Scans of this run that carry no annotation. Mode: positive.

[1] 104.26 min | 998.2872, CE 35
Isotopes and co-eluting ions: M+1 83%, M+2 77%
strong (>30%): 671.6135 715.6578 883.8101 938.1125 939.7944 951.8538 953.7747 961.7677 979.7855 980.7512
medium (5-30%): 571.0070 655.5208 853.6404 876.4781 881.8912 909.7672 910.4363 935.7091 937.2150 942.1619 952.7046 959.1392

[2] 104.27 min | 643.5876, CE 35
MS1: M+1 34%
strong (>30%): 625.4809
medium (5-30%): 221.0364 223.1934 331.2608 441.2772 455.3777 469.3839 471.1396 521.1924 554.1209 567.3061 583.5671 584.9520 585.7712 593.3586 594.2679 597.2595 598.4384 599.4548 611.3470 624.5998 626.6174

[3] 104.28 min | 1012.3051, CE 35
strong (>30%): 341.0276 355.1034 371.0530 429.0760 444.9426 503.0386 995.1790
medium (5-30%): 281.2550 325.1503 327.0132 700.5162 755.8635 777.7672 918.8113 938.8632 952.0713 953.1147 962.3572 963.6569 969.8464 996.0654 996.8481

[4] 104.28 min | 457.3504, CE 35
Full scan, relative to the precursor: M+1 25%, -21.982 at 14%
strong (>30%): 261.1156 438.2919 439.3578
medium (5-30%): 137.0927 207.0655 211.1478 215.0419 262.2851 301.2491 311.3114 315.1528 331.2214 344.7766 369.3222 370.8962 397.4196 399.4361 407.2931 411.3832 412.4659 421.4884 425.1605

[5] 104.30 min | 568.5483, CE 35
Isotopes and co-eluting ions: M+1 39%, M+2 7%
strong (>30%): 550.6428
medium (5-30%): 330.3370 551.6268

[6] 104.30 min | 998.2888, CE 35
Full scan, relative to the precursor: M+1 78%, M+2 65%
strong (>30%): 671.5585 734.8232 744.3433 867.8007 923.8590 938.0646 939.8939 951.8230 953.8579 962.2323 979.6667 980.5731
medium (5-30%): 553.9959 641.6378 653.5125 729.3731 753.8997 821.6188 854.5474 895.9630 936.1924 966.2681

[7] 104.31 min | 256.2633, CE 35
strong (>30%): 88.0608 102.0583 116.0951
medium (5-30%): 83.1112 93.0929 95.1197 97.0106 121.0707 130.1255 135.0396 143.9966 158.1656 172.0751 186.1606 200.2326
weak (<5%): 74.0301 84.9222 100.0879

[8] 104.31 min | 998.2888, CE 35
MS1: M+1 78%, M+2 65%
strong (>30%): 708.7682 914.1146 941.0907 956.1196 964.3817 982.6212 983.4563
medium (5-30%): 570.3979 687.7673 697.6829 716.8330 725.7743 739.7692 775.0655 827.9495 884.7765 926.2094 938.2563 942.7122 955.3280 965.8687 984.2518

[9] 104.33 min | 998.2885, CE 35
strong (>30%): 939.8319 951.9235 979.8079 980.5781
medium (5-30%): 489.4079 669.3928 696.5585 715.6279 724.4763 725.7339 729.5190 741.8183 743.7916 744.6951 745.4790 859.2697 867.5726 886.7850 910.0192 923.9418 937.8412 953.0391

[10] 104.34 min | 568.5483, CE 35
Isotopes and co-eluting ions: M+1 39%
strong (>30%): 550.6525 551.6691
medium (5-30%): 330.3253
weak (<5%): 552.6697

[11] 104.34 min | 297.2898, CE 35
strong (>30%): 279.1138 281.0544
medium (5-30%): 183.0642 222.9626 234.9755 237.0377 239.0321 241.0715 251.2665 280.0343
weak (<5%): 121.0116 179.8541 195.1511 210.9413

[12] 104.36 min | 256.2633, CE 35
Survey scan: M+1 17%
strong (>30%): 87.9724 101.9868 116.0665
medium (5-30%): 74.0104 81.0938 82.9744 94.9791 97.0206 100.1012 107.0648 114.0778 121.0291 130.1403 135.1027 144.1258 158.0599 172.2050 186.2307 200.1844 214.1543 219.1168 238.1460

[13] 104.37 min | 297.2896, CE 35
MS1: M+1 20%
strong (>30%): 279.1516 281.2387
medium (5-30%): 195.1144 199.0426 221.2518 223.1061 235.1123 237.0659 239.2134 251.2389 280.2575
weak (<5%): 123.0235 133.0681 179.0629 209.1269 230.1901 255.1858

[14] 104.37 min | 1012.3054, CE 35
strong (>30%): 324.9743 341.1064 342.1223 355.0600 371.1204 372.1065 429.0494 430.1248 446.2004 502.9445 504.0131 867.5703 953.6201 967.8271 995.6799
medium (5-30%): 280.9428 328.1900 343.1676 356.1736 431.2672 445.3430 963.1655

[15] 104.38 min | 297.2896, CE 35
strong (>30%): 279.1742 281.1809
medium (5-30%): 149.0574 195.1575 209.1711 223.0757 235.1435 239.1918 240.8997 251.2243 255.2233 261.1311 280.0226
weak (<5%): 132.8860 184.8504

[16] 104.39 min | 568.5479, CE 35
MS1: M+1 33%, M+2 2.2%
strong (>30%): 550.6821 551.6511
medium (5-30%): 330.3168 552.7012

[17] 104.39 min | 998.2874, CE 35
strong (>30%): 428.9894 940.7266 964.7000 982.8517
medium (5-30%): 281.0746 282.1213 353.0032 355.2015 430.9289 503.3640 529.4359 551.4199 860.2892 868.2206 881.3312 914.0479 941.7889 942.8372 947.7817 954.2792 956.4926 971.0209

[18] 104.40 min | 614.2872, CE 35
strong (>30%): 567.5726 595.5593 596.4296
medium (5-30%): 295.3015 307.2144 331.3549 349.3564 369.2896 409.0901 483.2797 525.5375 539.3445 553.3849 554.6630 555.5142 564.3278 568.6245 569.5931 577.3006 578.3152 582.2656 585.6088

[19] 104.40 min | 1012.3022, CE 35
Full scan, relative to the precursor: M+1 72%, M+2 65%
strong (>30%): 325.0980 341.1790 355.2216 356.1104 371.1764 429.0770 430.0932 444.9922 446.0390 503.2770 731.7794 898.0356 953.8479 963.3875 995.5363 996.2961
medium (5-30%): 326.9287 342.1468 372.1292 430.9375 504.1932 798.1973

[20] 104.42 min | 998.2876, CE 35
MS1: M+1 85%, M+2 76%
strong (>30%): 355.0708 429.1292 503.1366 953.9919 962.0920 962.9348 980.7451 981.7710
medium (5-30%): 325.2867 371.1724 669.2881 687.7512 780.6003 896.7649 910.9797 935.8507 939.0072 940.9778 951.8116 952.7483 954.9836 968.9082

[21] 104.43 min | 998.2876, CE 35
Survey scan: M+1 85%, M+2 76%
strong (>30%): 429.1396 963.7000 981.8834
medium (5-30%): 341.1468 355.2102 430.2438 503.3928 504.0432 658.1777 739.6617 814.1653 881.3439 892.8721 912.0281 931.5424 936.3379 939.9346 943.2080 947.7205 953.7980 954.8944 982.8716

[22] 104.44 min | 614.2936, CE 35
strong (>30%): 555.5292 567.5842 595.4860 596.4343
medium (5-30%): 311.3292 317.3143 423.4850 465.5366 469.4029 497.8156 509.4222 525.4138 539.3030 551.2773 553.4770 554.6713 557.5203 564.2921 568.6474 569.4781 582.4001 597.4607

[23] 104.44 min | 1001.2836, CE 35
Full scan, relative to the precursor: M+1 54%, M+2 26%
strong (>30%): 430.9889 505.1337 937.7091 964.6160 982.7781
medium (5-30%): 341.1408 354.9726 428.8289 430.1278 703.3709 727.1578 728.3516 771.7483 881.9003 887.9032 911.2463 942.0891 943.7867 955.1646 965.8093 968.9797 983.9569

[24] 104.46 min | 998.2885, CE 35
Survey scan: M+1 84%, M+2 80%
strong (>30%): 355.1089 428.9472 445.0370 503.0570 912.0500 935.7334 938.7389 941.0100 962.9620 963.7466 980.7622 981.6987
medium (5-30%): 371.0374 447.3094 697.1168 709.3032 833.4465 877.5542 913.1719 941.8171 953.5244 962.3601

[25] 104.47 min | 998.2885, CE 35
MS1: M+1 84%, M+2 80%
strong (>30%): 355.0844 429.1848 504.0577 936.6405 940.0133 953.8401 963.5348 981.7473
medium (5-30%): 281.1494 356.1937 430.0345 503.0172 551.5931 698.1672 825.8390 842.0569 879.7615 898.8041 911.8340 925.8870 939.1346 955.4199

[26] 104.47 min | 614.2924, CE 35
strong (>30%): 567.6107 568.5067 595.4734 596.4030 597.1475
medium (5-30%): 311.2327 325.0099 423.3168 425.2375 479.3707 483.3896 510.5007 539.4399 546.5518 550.2704 553.3199 556.0013 557.4194 563.9312 564.6594 569.4073 577.5175

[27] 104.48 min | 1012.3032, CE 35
strong (>30%): 325.0966 341.1232 355.2343 356.1068 370.8777 429.0691 430.1901 502.9241 503.9239 956.0610 996.0686
medium (5-30%): 326.2096 342.1458 372.1661 445.2907 446.1620 867.8204 952.9816 954.2223 968.4764 995.3923 996.9851

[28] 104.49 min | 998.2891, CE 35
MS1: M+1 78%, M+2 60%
strong (>30%): 355.1982 428.9467 503.1882 687.6755 925.9904 935.7352 939.3381 952.8665 962.5731 963.8730 980.8337 981.9269
medium (5-30%): 341.0669 671.5223 840.2034 868.6334 940.9680 941.6902 945.3768 951.7041 953.8546 954.8566

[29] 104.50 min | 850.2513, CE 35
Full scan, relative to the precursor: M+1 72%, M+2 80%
strong (>30%): 537.6414 559.7148 567.4973 577.3532 591.6320 636.3346 763.2222 771.0780 789.5471 803.5724 804.7511 831.1575 831.8575 832.6641
medium (5-30%): 529.6340 547.8126 601.7731 691.7437 716.5436 779.4503 790.4084 806.8038

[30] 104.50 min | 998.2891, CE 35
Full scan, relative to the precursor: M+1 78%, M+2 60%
strong (>30%): 355.1216 429.1700 430.1044 504.0193 936.6692 939.9763 953.7090 955.9818 962.6512 963.4457 964.2605 982.0049
medium (5-30%): 281.0645 341.0605 371.1092 503.1926 643.5115 773.5752 827.8307 891.4293 941.9520 957.8369

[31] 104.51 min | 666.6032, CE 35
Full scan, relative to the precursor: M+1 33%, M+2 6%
strong (>30%): 625.6450 648.9971 649.9978
medium (5-30%): 294.6861 301.1483 365.0887 414.3446 479.5363 499.3192 507.3864 509.4720 537.4730 577.8140 591.6226 605.4464 607.3932 609.7757 611.3076 621.4797 623.5430 624.6932 633.5228

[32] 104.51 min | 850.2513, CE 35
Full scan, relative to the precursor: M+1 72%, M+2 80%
strong (>30%): 805.5679 832.8043
medium (5-30%): 301.2960 520.0284 524.5966 545.9045 559.5035 569.6960 597.4538 634.7928 701.0683 763.3292 765.0539 769.5259 782.9498 791.0312 791.7122 793.6191 801.7403 807.9381 814.2661 815.6630

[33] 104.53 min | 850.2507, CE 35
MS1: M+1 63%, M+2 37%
strong (>30%): 567.5455 636.2066 761.5229 789.1275 789.9186 804.4440 831.7514 832.5762
medium (5-30%): 489.4973 526.8213 531.6048 532.3325 595.4328 611.0666 647.4308 661.0339 663.3173 717.8386 732.6147 760.1082 775.6111 782.5161

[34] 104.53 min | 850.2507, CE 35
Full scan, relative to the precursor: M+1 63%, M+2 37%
strong (>30%): 525.3540 545.4410 592.8833 639.8015 683.1721 732.9401 762.2277 766.1519 776.4037 789.2012 791.4817 793.8720 795.5294 801.3160 804.5903 806.5258 807.5562 814.9966 832.7314 833.5737
medium (5-30%): 753.6240 805.5661

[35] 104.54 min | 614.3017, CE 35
strong (>30%): 307.2640 567.6061 568.5530 595.5757 596.4443
medium (5-30%): 293.1346 323.2885 331.3802 429.5032 464.0665 465.5131 467.3228 483.7790 509.5067 511.4961 525.4566 539.3777 556.8925 564.6406 569.7448 577.5610 582.3112

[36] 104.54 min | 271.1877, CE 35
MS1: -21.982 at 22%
strong (>30%): 253.0527
medium (5-30%): 123.0221 137.1556 141.1474 150.8508 155.0988 158.1194 165.1359 177.1753 183.1826 197.2156 212.2537 213.0673 227.2002 229.1626 235.0408 236.2888 243.0493 254.2188 254.8794
weak (<5%): 211.0548 229.8744

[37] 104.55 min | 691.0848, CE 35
strong (>30%): 517.4765 602.7501 630.6867 632.5610 644.9633 672.1756 673.0379 673.8934
medium (5-30%): 349.3487 365.3646 447.5419 479.7736 492.5221 533.0643 574.5318 617.1521 619.6022 628.1303 628.8724 642.5916 647.0060 654.4605

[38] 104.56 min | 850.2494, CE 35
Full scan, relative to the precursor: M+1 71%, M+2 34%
strong (>30%): 831.8091 832.6910
medium (5-30%): 323.1038 397.3176 475.5768 495.3799 509.5928 570.1110 635.1437 635.7653 636.4868 661.7641 707.5516 735.6199 761.6577 769.7012 776.9370 787.7619 790.1016 804.1099 805.5797 813.5732

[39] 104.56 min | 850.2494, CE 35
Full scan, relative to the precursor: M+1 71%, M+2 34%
strong (>30%): 783.5137 805.7335 806.8495 819.7609 832.8076 833.7551
medium (5-30%): 340.8957 420.2012 635.1215 635.9158 637.4276 646.2752 677.7626 683.3649 745.4410 791.6460 793.4875 801.7977 804.6458 812.9661 814.6839 834.4942

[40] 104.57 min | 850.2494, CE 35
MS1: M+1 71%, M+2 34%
strong (>30%): 647.5892 657.5283 805.8058 833.7322
medium (5-30%): 469.5587 479.0649 507.4539 517.4213 523.2360 525.7206 561.3052 579.5627 600.4962 603.3388 669.2809 680.5491 689.6546 748.7878 752.6996 777.6563 790.9081 806.8589

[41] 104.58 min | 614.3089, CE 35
strong (>30%): 307.2694 553.3189 555.4584 567.4297 568.6892 577.5481 595.5413 596.4058 597.4448
medium (5-30%): 252.8568 283.3233 310.8940 425.1688 441.0007 509.5876 523.2795 525.4229 539.3694 564.3542 569.7440 578.6000 582.3515

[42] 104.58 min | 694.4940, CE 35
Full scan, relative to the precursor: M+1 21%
strong (>30%): 506.6844 646.6122 675.6691 676.5367
medium (5-30%): 269.1891 312.0745 349.2739 441.3342 461.0380 521.4821 551.6368 561.4794 606.5958 623.5108 631.6439 635.5684 636.6656 644.4568 648.4877 650.3463 662.7715 674.2752

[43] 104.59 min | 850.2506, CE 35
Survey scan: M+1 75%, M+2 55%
strong (>30%): 657.5372 661.7786 791.6512 795.9433 833.6807
medium (5-30%): 523.4459 524.8194 563.4837 569.7831 636.5905 637.5405 663.2880 719.6777 721.9753 725.0988 749.9189 777.7460 792.9092 805.8035 815.8736 834.8082 846.5223

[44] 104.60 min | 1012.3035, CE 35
strong (>30%): 355.0584 429.1924 951.7275 953.5620 973.8899 994.1343
medium (5-30%): 325.1112 341.1074 444.9196 539.4258 723.9964 853.8640 856.7559 867.8890 893.9177 923.7172 944.4247 954.3060 962.4872 965.8601 976.8042 995.3745

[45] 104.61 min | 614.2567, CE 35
strong (>30%): 555.3510 567.4848 568.5997 595.4117 596.4207
medium (5-30%): 335.4069 425.3246 441.3948 455.2875 467.3402 483.5464 509.5215 513.4249 525.5306 553.5086 557.6096 564.3504 569.8307 577.7582 582.2127 583.3326 597.4019

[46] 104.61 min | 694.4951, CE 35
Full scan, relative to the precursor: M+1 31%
strong (>30%): 637.9916 675.6943 676.6798
medium (5-30%): 259.1528 409.4014 430.9069 437.4625 447.0997 488.7559 495.2057 519.4853 525.3229 541.9122 548.9370 562.1838 579.7795 581.7338 634.6248 648.7971 657.6309 658.8630 662.7480

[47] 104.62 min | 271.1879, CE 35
strong (>30%): 253.2413
medium (5-30%): 123.0740 139.1111 149.0448 155.0873 158.0843 161.0879 172.9488 177.0927 187.2408 189.0650 195.2236 197.1326 201.2143 211.1267 213.2697 214.9968 235.0850 237.2740 240.1541 243.1456 244.1327

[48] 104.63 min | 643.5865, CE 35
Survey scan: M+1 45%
strong (>30%): 624.5584 625.5018
medium (5-30%): 283.2820 312.2565 331.1166 383.3185 409.4351 411.2923 469.5710 499.3455 513.4210 540.4994 570.8802 583.1609 584.5959 585.3373 593.3818 597.6152 598.6706 607.7623 611.3372 626.5611

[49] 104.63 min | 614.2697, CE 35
strong (>30%): 539.3876 554.5612 567.5221 568.6471 569.6272 577.8062 595.4176 596.3419 597.3962
medium (5-30%): 307.2725 365.2491 367.3160 411.2914 425.3043 455.6973 525.6224 550.3085 553.5521 555.4684 557.5727 564.3976 583.5779

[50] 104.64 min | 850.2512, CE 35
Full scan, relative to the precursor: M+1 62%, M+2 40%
strong (>30%): 657.5115 659.3723 791.6635 794.0688 805.5259 806.8438 833.6750 834.4584
medium (5-30%): 389.4229 565.6685 571.5703 575.4158 643.7667 649.4952 705.5335 719.7645 721.4484 722.8469 741.7645 763.4844 793.4669 808.0250

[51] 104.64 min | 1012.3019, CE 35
strong (>30%): 324.9329 340.9737 355.0925 371.1108 429.1996 445.1232 503.0546 951.8917 954.0051 962.4744 973.9165 976.0007 993.6868 994.8206 995.7173
medium (5-30%): 367.0750 700.7816 730.8945 841.9166 866.4673 895.9835 925.9375

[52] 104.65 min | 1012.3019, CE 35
strong (>30%): 325.1283 341.0840 355.1081 371.0436 429.0342 445.0249 503.0149
medium (5-30%): 281.1415 326.9908 371.9835 415.2277 563.1437 758.4227 927.2473 952.8944 954.9180 962.4771 963.4628 968.0040 994.7286 995.4539 996.7469

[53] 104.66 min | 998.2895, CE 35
strong (>30%): 938.0763 951.6714 979.9858
medium (5-30%): 470.4535 583.9072 653.3998 675.9139 683.6928 696.8322 709.3292 751.5159 753.8299 830.3037 866.1486 883.6974 909.6963 923.6019 937.3486 939.9801 953.8888 961.5208 962.2830

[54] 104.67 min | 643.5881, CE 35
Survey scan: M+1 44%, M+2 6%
strong (>30%): 585.4075 625.4203
medium (5-30%): 284.2535 351.3650 353.3488 355.3796 383.4136 387.2679 455.3902 495.3259 555.6391 568.9875 582.7148 583.6356 592.9434 593.5576 597.3185 598.5180 599.5296 611.4184 613.3989 626.7090

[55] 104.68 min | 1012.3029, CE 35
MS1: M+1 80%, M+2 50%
strong (>30%): 355.1249 429.0786 951.7629 973.9558 993.6909 994.7522
medium (5-30%): 341.1007 370.9789 445.2181 502.9977 539.3928 685.5162 729.8145 924.0845 936.4005 953.8671 962.6908 965.9760 966.6919 967.5688 968.2610 995.8832

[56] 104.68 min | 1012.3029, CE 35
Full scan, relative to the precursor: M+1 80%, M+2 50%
strong (>30%): 341.1624 355.1124 428.9540 503.0668 995.1040
medium (5-30%): 281.1486 325.1787 326.9949 358.6803 371.0402 415.0698 444.9689 687.8712 712.5511 910.8479 952.2239 952.9568 962.5745 967.7816 975.0917 994.1628 996.1240

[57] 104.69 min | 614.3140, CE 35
strong (>30%): 539.3218 553.5433 567.5738 595.4902 596.4605
medium (5-30%): 307.3500 311.2282 335.2583 340.9733 409.3240 425.2541 426.2131 509.4693 513.5405 525.4581 550.9230 554.9407 557.3053 568.4701 569.5242 577.6612 582.1500

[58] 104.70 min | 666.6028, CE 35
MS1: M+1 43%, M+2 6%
strong (>30%): 648.7136
medium (5-30%): 324.2070 385.3647 410.4614 414.3583 492.4883 538.5519 554.3012 578.4222 606.4185 609.5181 610.3554 620.4299 649.5892 666.6098
weak (<5%): 352.7923 436.4047 472.3959 518.1616

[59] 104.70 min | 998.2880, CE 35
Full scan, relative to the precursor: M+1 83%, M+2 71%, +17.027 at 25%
strong (>30%): 909.8087 923.9138 937.9930 940.9194 951.8641 953.3209 979.8475
medium (5-30%): 581.6024 648.8658 695.4382 715.8530 724.4247 743.7709 744.7278 751.5599 795.5568 836.2472 841.4624 883.8788 893.6277 940.0641 962.0134

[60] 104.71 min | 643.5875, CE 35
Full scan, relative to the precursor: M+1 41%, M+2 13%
strong (>30%): 598.6197 624.8378 625.6909
medium (5-30%): 267.2199 335.4172 339.4041 385.2585 387.1191 433.1669 513.0815 527.5666 529.5170 539.2753 542.7460 555.5649 565.4337 583.5657 585.0110 596.6462 597.4962 611.4056 626.6934

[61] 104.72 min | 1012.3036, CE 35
strong (>30%): 325.1324 341.0755 355.1805 370.9787 429.1421 444.9238 503.0400
medium (5-30%): 296.9081 327.1120 415.0712 428.5012 430.1779 504.2398 519.1055 935.6344 954.9602 962.3445 963.2758 967.8875 968.7632 994.8577 996.0022

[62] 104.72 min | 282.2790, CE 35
strong (>30%): 265.2652
medium (5-30%): 95.0931 123.0924 135.1213 149.0480 151.1865 163.0737 170.1042 177.1770 191.2473 212.2136
weak (<5%): 97.0384 109.1232 124.9559 128.0797 184.1983 198.1262

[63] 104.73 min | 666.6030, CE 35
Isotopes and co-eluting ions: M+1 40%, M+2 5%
strong (>30%): 648.8265
medium (5-30%): 311.2130 324.3743 336.2706 394.9202 463.2574 534.6424 563.7139 564.8405 567.3665 596.1137 606.7518 608.7764 610.3036 622.4883 634.3178 637.6222 648.1215
weak (<5%): 396.1804 552.4174 600.0103 609.5534

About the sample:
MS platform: LTQ-FT (Thermo Fisher Scientific)
This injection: blank or medium control
Title: LC-MS analysis of parsley
